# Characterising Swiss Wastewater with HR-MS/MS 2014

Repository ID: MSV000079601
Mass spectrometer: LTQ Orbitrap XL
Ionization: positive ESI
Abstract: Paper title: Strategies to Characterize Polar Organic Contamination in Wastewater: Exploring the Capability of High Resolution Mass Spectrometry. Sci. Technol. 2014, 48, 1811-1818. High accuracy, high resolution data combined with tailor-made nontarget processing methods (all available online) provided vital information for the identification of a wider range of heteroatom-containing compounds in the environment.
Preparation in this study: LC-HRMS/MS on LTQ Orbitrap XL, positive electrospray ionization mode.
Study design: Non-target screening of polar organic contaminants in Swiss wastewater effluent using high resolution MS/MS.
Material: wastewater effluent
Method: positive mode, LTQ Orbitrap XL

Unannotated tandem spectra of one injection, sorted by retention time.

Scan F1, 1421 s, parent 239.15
mass: [221.0498,207.0179,195.0428,193.0103,181.9211,178.9675,171.0611,164.9745,133.0133,88.9377]
relInt: [1000,918,461,273,546,232,219,236,831,313]

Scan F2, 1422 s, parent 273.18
mass: [255.9659,255.0882,240.9879,237.2108,227.1016,214.9105,204.9256,161.0880,144.8203,128.1163]
relInt: [83,1000,244,42,213,118,605,99,70,44]

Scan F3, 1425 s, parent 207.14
mass: [189.0986,174.7884,164.9424,150.9646,149.0038,145.0603,136.9604,132.8984,88.8886,71.9887]
relInt: [669,931,133,1000,148,423,172,570,477,136]

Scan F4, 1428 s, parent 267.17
mass: [249.1870,239.0821,234.9657,231.2247,220.9075,210.9153,207.0029,202.9011,168.9995,154.9072]
relInt: [910,194,676,207,219,1000,184,206,228,396]

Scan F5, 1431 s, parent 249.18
mass: [231.0329,216.8731,207.0232,205.1129,203.0017,193.0790,191.0442,188.9653]
relInt: [1000,134,63,53,123,52,67,128]

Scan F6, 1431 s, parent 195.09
mass: [177.0134,167.0436,152.9654,151.1421,148.9873,137.8609,134.9878,133.0031,88.9222,80.9374]
relInt: [606,58,75,149,328,1000,83,368,475,63]

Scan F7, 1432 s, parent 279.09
mass: [261.1121,247.0001,232.8909,222.9201,204.7710,200.9107,148.8157]
relInt: [52,235,71,50,1000,251,593]

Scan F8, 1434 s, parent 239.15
mass: [220.9953,206.9541,202.8961,195.0676,192.9618,182.1230,176.8864,132.9281,90.9186,88.9837]
relInt: [1000,818,179,169,200,316,182,889,285,416]

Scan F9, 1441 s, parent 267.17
mass: [250.1752,249.0667,238.9575,234.9433,231.0128,225.0803,220.8892,210.9464,155.0239,98.8608]
relInt: [80,1000,142,247,80,88,120,450,186,130]

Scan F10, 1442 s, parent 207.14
mass: [189.0300,174.8320,150.9184,148.9699,147.0674,144.9547,132.9079,129.0131,88.9400,80.9490]
relInt: [414,433,1000,54,78,244,493,52,423,70]

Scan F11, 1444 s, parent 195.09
mass: [180.8923,178.0591,177.0242,159.0041,151.8170,148.9005,137.8705,134.9971,132.8711,88.9185]
relInt: [73,48,1000,93,57,96,803,119,440,269]

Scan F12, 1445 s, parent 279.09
mass: [261.1042,246.8922,233.0961,222.9175,204.8521,200.9481,148.8179]
relInt: [78,274,46,48,1000,371,586]

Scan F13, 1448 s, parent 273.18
mass: [255.0091,240.9053,226.9296,204.9401,199.1058,196.9477,152.9178,148.9229,135.0729,90.9168]
relInt: [1000,513,336,497,72,53,63,73,101,184]

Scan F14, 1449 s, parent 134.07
mass: [118.9167,116.1193,100.9509,87.8634]
relInt: [90,917,1000,327]

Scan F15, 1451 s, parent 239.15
mass: [220.9052,207.0230,196.9940,195.1135,192.9296,182.1103,176.9049,157.0733,132.9076,88.9478]
relInt: [1000,659,116,113,205,279,109,159,763,230]

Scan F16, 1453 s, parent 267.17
mass: [248.9711,239.0563,235.0465,230.9427,220.8501,210.9996,159.0037,154.9143,132.9940,98.9493]
relInt: [958,247,395,212,184,1000,187,221,278,189]

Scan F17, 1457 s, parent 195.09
mass: [177.8810,176.9178,167.0089,148.9306,144.8191,138.8242,137.8572,134.9949,133.0180,80.9571]
relInt: [53,951,59,193,73,76,1000,125,319,71]

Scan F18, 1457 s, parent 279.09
mass: [261.0006,246.9267,232.9875,204.7628,203.9171,200.8695,148.8385]
relInt: [132,378,89,1000,47,353,764]

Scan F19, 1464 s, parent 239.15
mass: [221.1292,206.9221,202.8532,196.9764,195.1635,182.0704,139.0658,132.9270,90.9128,88.9516]
relInt: [646,1000,291,121,123,229,112,975,112,186]

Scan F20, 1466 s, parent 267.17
mass: [250.9525,249.1876,234.9434,231.2277,220.9286,210.9351,208.7918,207.1020,189.1308,154.9830]
relInt: [141,980,546,131,470,1000,141,213,177,263]

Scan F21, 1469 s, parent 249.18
mass: [231.0210,216.8139,204.9134,203.0125,192.9931,191.0151,188.9483,172.9861]
relInt: [1000,118,56,129,41,49,81,45]

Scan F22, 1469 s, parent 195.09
mass: [177.0991,167.0931,150.9636,148.8091,137.9880,136.0159,134.9549,133.0409,97.0466,88.9388]
relInt: [686,162,157,81,1000,96,155,347,74,430]

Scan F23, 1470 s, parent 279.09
mass: [260.9295,246.9356,232.8863,222.9448,210.9522,204.8920,204.0076,200.9898,148.8228]
relInt: [137,340,66,86,68,1000,63,388,826]

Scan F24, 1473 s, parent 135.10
mass: [116.9105,106.8835,101.0000,89.9127]
relInt: [1000,196,51,376]

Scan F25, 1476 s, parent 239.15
mass: [221.0725,209.0315,206.9256,194.8941,192.9594,181.8887,161.1272,132.8462,90.8830,88.9513]
relInt: [1000,125,759,172,144,312,153,670,287,257]

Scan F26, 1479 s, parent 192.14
mass: [174.0564,159.8100,155.9307,118.8415,116.0106]
relInt: [1000,194,144,131,55]

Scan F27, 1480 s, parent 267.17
mass: [249.0651,239.0232,234.9356,231.1122,225.0297,220.9023,210.8518,192.9729,154.8291,150.9826]
relInt: [1000,123,480,293,131,315,725,210,358,162]

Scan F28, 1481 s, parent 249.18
mass: [231.0651,216.8854,207.0931,202.9655,193.1057,189.0175,173.0808]
relInt: [1000,142,68,97,53,108,40]

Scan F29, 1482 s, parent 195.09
mass: [176.9572,166.9072,162.8353,153.0166,148.9489,137.8687,137.0506,134.9448,132.9465,88.9364]
relInt: [381,53,1000,47,89,581,75,56,127,174]

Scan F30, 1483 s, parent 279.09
mass: [260.9646,246.9700,233.0353,222.9855,210.9568,204.7963,200.9237,148.8801]
relInt: [86,365,86,44,45,1000,375,875]

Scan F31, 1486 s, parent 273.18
mass: [255.1055,240.8395,228.9044,227.9890,227.0803,214.9489,212.9143,204.8577,129.0855]
relInt: [1000,425,47,58,276,278,44,786,41]

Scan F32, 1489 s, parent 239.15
mass: [220.9610,209.0784,206.9137,194.9978,193.0836,182.1221,166.0923,165.0310,132.9601,88.9850]
relInt: [1000,100,895,161,290,441,83,74,447,400]

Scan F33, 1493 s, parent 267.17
mass: [249.0766,235.0389,231.0682,224.9795,220.8416,210.9498,209.0562,206.8860,190.1747,145.0418]
relInt: [881,612,114,98,222,1000,391,107,100,130]

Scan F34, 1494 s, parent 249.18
mass: [231.0604,216.8212,213.0815,205.1273,203.0037,193.0259,190.8937,189.0697,173.1738,164.9570]
relInt: [1000,194,81,61,104,75,66,125,48,51]

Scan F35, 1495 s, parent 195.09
mass: [176.9437,166.8941,158.9313,152.9875,150.8081,138.9572,137.9346,135.0222,132.9678,88.9627]
relInt: [877,117,98,90,121,60,1000,110,391,169]

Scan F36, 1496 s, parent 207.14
mass: [188.9883,179.0244,174.9646,165.0364,150.9362,147.0028,144.9288,133.0001,88.9071,71.9414]
relInt: [463,125,787,210,1000,137,387,621,421,111]
